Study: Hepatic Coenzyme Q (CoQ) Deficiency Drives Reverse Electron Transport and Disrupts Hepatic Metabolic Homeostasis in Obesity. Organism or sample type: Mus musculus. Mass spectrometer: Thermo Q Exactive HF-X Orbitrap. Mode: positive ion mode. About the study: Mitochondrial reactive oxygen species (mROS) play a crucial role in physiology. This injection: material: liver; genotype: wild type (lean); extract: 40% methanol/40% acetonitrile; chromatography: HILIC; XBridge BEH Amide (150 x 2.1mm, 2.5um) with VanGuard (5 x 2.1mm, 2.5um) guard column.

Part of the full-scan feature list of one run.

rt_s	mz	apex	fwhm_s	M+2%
66	680.481	6.6e5	7	12
66	663.454	3.9e5	6	-
66	721.507	2.7e5	7	-
67	884.544	7.7e5	6	19
67	682.541	7.1e5	7	-
67	658.541	6.7e5	7	-
67	385.274	6.3e5	6	-
67	608.525	5.2e5	7	-
67	632.525	3.3e5	7	-
67	836.544	2.8e5	4	-
67	429.373	2.4e5	7	-
67	656.525	2.3e5	6	-
69	610.541	1.9e6	5	-
69	634.541	1.3e6	7	-
69	636.557	1.1e6	5	-
69	615.496	5.0e5	5	-
69	684.557	4.7e5	7	-
69	337.274	3.8e5	7	-
69	362.153	3.4e5	4	-
69	639.496	2.9e5	7	-
69	339.289	2.7e5	5	-
69	641.512	2.5e5	5	-
69	269.227	2.3e5	5	-
70	393.286	9.9e6	5	-
70	376.260	3.3e6	5	-
70	237.106	1.4e6	4	-
70	434.313	9.5e5	5	-
70	398.241	7.0e5	5	-
73	832.585	8.7e6	6	-
73	830.570	4.0e6	5	-
73	804.554	4.0e6	5	-
73	854.569	1.1e6	5	-
73	613.352	9.4e5	4	33
73	828.552	9.1e5	5	-
74	238.099	2.3e8	14	35
74	806.569	7.2e7	7	14
74	782.569	4.3e7	8	-
74	780.554	1.1e7	7	-
74	834.601	8.7e6	8	16
74	220.089	1.9e6	13	29
74	790.538	1.5e6	8	-
74	778.538	8.0e5	5	-
74	820.585	7.3e5	8	-
74	770.569	5.9e5	8	-
74	754.538	5.4e5	5	-
74	738.507	5.0e5	6	-
74	822.565	4.2e5	4	-
74	762.507	3.8e5	7	-
74	800.581	2.8e5	5	-
74	788.523	2.6e5	5	-
74	818.570	2.4e5	8	-
74	222.068	2.3e5	10	-
74	838.560	2.3e5	7	-
74	860.616	2.2e5	8	-
75	758.570	1.0e8	8	14
75	784.586	1.3e7	6	-
75	756.554	9.5e6	8	-
75	810.601	8.5e6	8	14
75	764.523	5.2e6	9	15
75	774.565	1.2e6	4	-
75	730.538	1.0e6	6	-
75	790.559	9.3e5	5	104
75	744.554	8.8e5	8	-
75	772.549	4.8e5	5	-
75	796.586	4.7e5	9	29
75	241.094	3.9e5	15	-
75	163.031	3.7e5	18	-
75	818.590	2.9e5	5	-
75	798.564	2.7e5	5	-
76	224.084	1.8e7	15	33
76	786.601	1.4e7	20	12
76	207.057	7.6e6	14	30
76	125.015	6.8e6	17	33
76	179.062	3.1e6	15	33
76	732.554	2.3e6	8	-
76	740.523	1.0e6	19	-
76	772.586	8.7e5	9	-
76	238.165	5.0e5	13	45
76	184.073	5.0e5	13	-
76	742.539	4.7e5	12	-
76	189.047	3.0e5	15	-
78	734.571	9.8e5	19	12
78	716.523	8.1e5	14	-
78	746.571	3.7e5	6	-
79	221.111	1.0e8	16	5
79	703.575	1.3e6	4	10
79	382.295	1.1e6	4	-
79	424.342	1.1e6	4	-
79	254.094	9.5e5	18	32
79	454.293	8.9e5	4	-
79	482.324	7.3e5	4	-
79	222.111	6.7e5	12	-
79	222.108	6.0e5	15	-
79	518.322	5.8e5	4	-
79	104.107	3.0e5	5	-
80	503.136	5.0e5	18	51
80	242.075	2.5e5	37	-
82	140.002	1.7e7	15	1
82	181.028	6.7e6	16	-
82	200.023	2.5e6	13	-
82	98.976	2.3e6	15	-
82	180.978	1.9e6	14	-
82	158.013	1.4e6	25	-
82	305.157	1.2e6	14	-
82	297.991	8.1e5	11	-
82	165.051	7.3e5	14	15
82	256.965	6.4e5	10	-
82	124.025	4.8e5	14	-
82	349.183	4.8e5	16	-
82	338.968	4.7e5	13	-
82	143.995	3.7e5	15	-
82	199.001	3.1e5	13	-
82	327.201	2.7e5	18	-
82	157.975	2.5e5	19	-
82	255.981	2.4e5	9	-
83	261.131	1.8e6	23	-
83	158.997	5.9e5	15	-
83	388.254	3.7e5	15	-
83	218.034	2.4e5	15	-
83	138.968	2.4e5	24	-
83	177.007	2.3e5	14	-
84	104.993	5.5e5	10	-
85	260.081	1.6e6	26	32
85	904.591	3.4e5	21	-
87	520.125	3.3e5	19	69
88	262.981	7.5e5	27	-
88	246.066	2.4e5	23	-
89	341.048	6.2e5	20	-
89	222.005	3.5e5	21	-
89	816.622	3.1e5	29	-
90	533.326	4.8e5	13	-
90	324.059	4.0e5	28	-
90	199.001	2.7e5	22	-
92	343.045	4.7e5	19	-
95	327.032	4.9e5	23	75
106	240.079	6.2e5	36	-
107	128.954	4.0e5	14	-
107	121.966	3.1e5	15	-
111	758.570	8.1e7	6	-
111	806.569	2.8e7	5	15
111	782.569	2.3e7	6	-
111	496.340	2.0e7	5	4
111	784.585	1.1e7	6	-
111	810.600	1.0e7	6	21
111	524.371	9.8e6	5	5
111	834.601	6.7e6	6	14
111	756.554	4.4e6	5	-
111	780.553	4.2e6	6	-
111	520.340	3.4e6	5	-
111	426.358	2.7e6	8	-
111	400.342	2.7e6	5	-
111	123.056	2.7e6	4	-
111	832.585	2.5e6	5	-
111	382.295	2.3e6	5	-
111	732.554	1.9e6	6	-
111	522.356	1.8e6	5	-
111	424.342	1.1e6	4	-
111	372.311	1.1e6	5	-
111	804.553	9.9e5	6	-
111	772.585	9.5e5	6	-
111	398.326	9.5e5	8	-
111	370.295	9.5e5	5	-
111	428.373	8.9e5	4	-
111	790.538	8.7e5	6	-
111	568.340	8.6e5	4	-
111	830.570	7.7e5	5	-
111	184.073	7.5e5	5	-
111	518.322	7.0e5	6	-
111	412.321	6.5e5	8	-
111	544.340	6.2e5	4	-
111	454.293	6.2e5	5	-
111	730.539	5.2e5	6	-
111	774.564	4.9e5	6	-
111	344.279	4.7e5	4	-
111	482.324	4.7e5	4	-
111	790.559	4.6e5	4	-
111	746.571	4.2e5	6	-
111	796.585	4.0e5	6	-
111	546.354	3.4e5	5	-
111	396.311	3.3e5	4	-
111	510.356	3.1e5	4	-
111	820.585	3.0e5	6	14
111	552.402	2.8e5	4	-
111	205.134	2.6e5	4	-
111	368.280	2.6e5	4	-
111	542.322	2.5e5	4	-
111	738.507	2.4e5	6	-
111	754.539	2.4e5	5	-
112	786.600	2.4e7	6	10
112	764.522	3.4e6	6	22
112	768.554	2.3e6	7	15
112	703.575	2.0e6	5	10
112	734.570	1.9e6	6	11
112	792.554	1.3e6	6	15
112	904.591	1.0e6	8	16
112	716.523	1.0e6	5	8
112	740.523	1.0e6	6	-
112	744.554	9.4e5	7	-
112	314.232	6.2e5	5	-
112	742.540	4.9e5	6	-
112	800.616	3.4e5	5	-
112	627.535	2.8e5	6	-
112	785.652	2.5e5	6	-
112	778.537	2.4e5	8	-
112	774.602	2.4e5	6	-
113	836.544	6.2e5	9	-
113	516.299	5.9e5	9	-
113	813.684	5.4e5	9	13
113	828.552	3.3e5	12	-
113	480.278	3.2e5	9	-
113	531.310	3.2e5	5	-
113	812.544	2.6e5	10	-
117	533.326	2.7e6	9	4
117	288.217	2.4e5	4	-
128	165.051	2.9e5	142	-
131	104.993	1.3e6	48	-
131	262.981	7.4e5	25	-
131	179.035	4.1e5	11	47
131	186.995	3.3e5	46	-
137	414.131	8.9e6	7	31
137	436.113	1.7e6	7	29
137	305.157	1.4e6	142	-
137	159.008	8.5e5	7	-
137	200.034	5.1e5	7	-
137	219.040	4.3e5	5	-
137	458.095	3.3e5	7	31
137	241.011	2.4e5	7	-
138	261.131	3.5e6	144	-
138	349.183	3.8e5	97	-
138	177.018	2.3e5	7	-
139	252.079	2.5e5	9	27
143	144.982	6.1e6	13	45
143	103.956	9.4e5	39	-
143	233.915	6.2e5	11	85
143	179.035	6.2e5	8	44
143	105.954	4.8e5	11	-
143	186.009	4.7e5	9	38
144	128.954	6.8e5	13	-
144	121.966	5.5e5	12	-
144	123.965	2.4e5	12	-
150	158.013	1.4e6	141	-
153	173.079	2.6e6	36	-
153	136.062	1.3e6	9	-
155	268.104	8.1e6	7	-
161	114.067	2.4e6	7	-
162	137.046	1.4e6	7	1
164	156.984	6.1e5	10	32
164	115.958	3.7e5	10	-
164	262.134	3.7e5	140	-
172	246.170	2.6e5	15	-
174	400.116	2.7e6	7	31
174	422.097	3.8e5	7	29
174	240.102	2.4e5	7	-
176	203.015	2.7e5	5	-
187	180.979	1.2e6	87	-
187	220.971	2.4e5	31	-
188	262.981	9.3e5	41	-
188	198.989	2.7e5	88	-
193	222.005	2.8e5	87	-
203	200.023	5.9e5	142	-
207	179.035	1.1e6	51	45
207	162.009	2.9e5	59	-
210	135.003	7.8e5	9	-
210	210.989	2.5e5	10	-
211	232.154	3.1e6	11	-
225	188.071	3.8e5	8	-
225	205.097	3.3e5	8	-
230	186.995	4.6e5	87	-
230	123.965	4.2e5	87	-
232	166.086	1.5e6	10	-
232	120.081	8.7e5	10	-
235	144.982	1.0e7	90	46
235	105.954	8.0e5	91	-
237	104.993	1.6e6	88	-
237	233.915	9.9e5	89	-
237	121.966	8.7e5	89	-
238	217.105	6.0e6	139	1
243	132.102	2.9e6	8	-
243	86.097	1.1e6	8	-
243	176.066	3.5e5	10	-
243	188.054	3.5e5	10	-
246	103.956	1.7e6	91	-
250	413.138	2.3e5	7	-
252	235.913	8.9e5	89	-
253	173.079	3.0e6	98	1
256	218.139	4.9e6	8	1
256	128.954	1.1e6	84	-
256	212.103	6.0e5	7	-
256	158.118	2.7e5	8	-
257	234.918	2.2e5	46	-
259	239.149	5.5e6	219	-
259	151.097	1.8e6	13	1
259	300.202	1.6e6	239	-
259	175.058	1.3e6	7	-
259	256.175	8.1e5	189	-
259	88.076	5.0e5	33	-
259	149.023	3.9e5	249	-
259	100.113	3.4e5	33	-
259	137.108	3.1e5	17	-
259	254.071	2.4e5	44	42
259	74.097	2.3e5	11	-
260	195.123	6.4e6	54	1
260	186.009	8.5e5	54	43
260	89.060	6.4e5	19	5
260	133.086	6.4e5	63	-
260	122.082	5.7e5	9	-
260	199.181	3.5e5	274	-
260	177.112	3.1e5	50	9
260	168.123	2.4e5	13	6
260	284.178	2.4e5	240	-
262	157.061	7.1e5	6	-
262	262.091	6.3e5	6	-
262	141.066	6.1e5	6	-
263	211.069	1.4e6	7	-
263	198.087	3.5e5	7	-
266	132.102	7.1e5	5	-
266	143.049	2.7e5	5	-
267	251.037	1.8e6	9	8
267	398.033	3.3e5	15	17
268	126.022	4.2e7	11	5
269	221.035	9.5e5	13	42
269	189.087	3.8e5	15	-
269	118.110	3.5e5	13	-
269	309.967	2.3e5	15	-
269	523.048	2.3e5	11	-
270	235.165	1.1e7	9	1
270	118.062	2.8e5	6	-
270	144.102	2.5e5	10	-
272	118.087	1.1e8	13	1
272	119.090	6.8e6	13	1
272	132.102	1.4e6	10	-
272	176.140	8.5e5	15	-
272	334.184	5.8e5	10	-
272	86.097	5.7e5	13	-
273	140.068	1.5e7	12	-
273	257.147	9.2e6	10	1
274	156.042	3.8e5	12	8
278	122.082	1.7e6	12	-
281	233.915	5.4e5	14	83
281	129.102	4.7e5	7	-
284	173.079	1.7e6	15	-
284	121.967	2.7e5	13	-
286	88.076	2.9e5	24	-
288	104.993	1.1e6	34	-
288	150.059	4.6e5	15	5
292	179.035	1.3e6	6	-
292	74.097	8.3e5	7	-
292	297.202	5.5e5	6	-
292	267.968	5.3e5	6	-
292	269.966	4.7e5	6	-
292	162.009	2.5e5	8	-
293	169.986	9.4e5	53	-
295	180.979	8.0e5	27	-
295	199.101	2.2e5	7	-
297	138.055	2.5e6	11	-
297	168.044	4.1e5	11	-
308	148.004	2.8e6	49	-
308	128.018	2.3e6	23	-
308	251.037	1.6e6	17	8
308	108.012	1.2e6	23	6
308	127.025	9.7e5	23	-
308	143.049	3.6e5	22	-
308	127.022	3.2e5	24	-
309	204.996	1.2e6	22	6
309	246.022	3.2e5	24	-
309	288.984	3.0e5	19	-
309	413.998	2.8e5	20	-
310	104.107	8.1e7	9	-
310	105.111	5.3e6	9	-
310	349.183	8.9e5	14	2
310	388.254	5.6e5	17	-
310	245.972	3.2e5	28	-
310	393.210	2.3e5	14	-
312	344.228	1.1e6	224	-
312	327.201	4.1e5	29	-
312	104.127	3.4e5	8	-
312	116.107	2.5e5	8	-
312	262.165	2.5e5	5	-
313	305.157	2.7e6	22	1
313	283.175	1.8e6	239	-
313	160.037	7.7e5	6	-
314	138.055	6.5e6	8	-
314	182.081	3.6e5	6	-
317	204.123	6.1e7	7	1
317	140.002	1.0e7	62	1
317	261.131	6.0e6	39	1
317	226.105	2.9e6	6	-
317	167.032	9.2e5	6	-
317	85.029	4.6e5	7	-
317	145.050	3.6e5	6	-
317	199.001	3.1e5	66	-
317	338.968	3.1e5	21	-
317	344.985	2.8e5	13	-
317	205.121	2.4e5	6	-
318	181.029	4.3e6	63	1
318	180.979	2.0e6	41	-
318	200.023	1.4e6	44	-
318	262.982	1.3e6	17	-
318	186.996	5.0e5	14	-
318	222.005	4.0e5	16	-
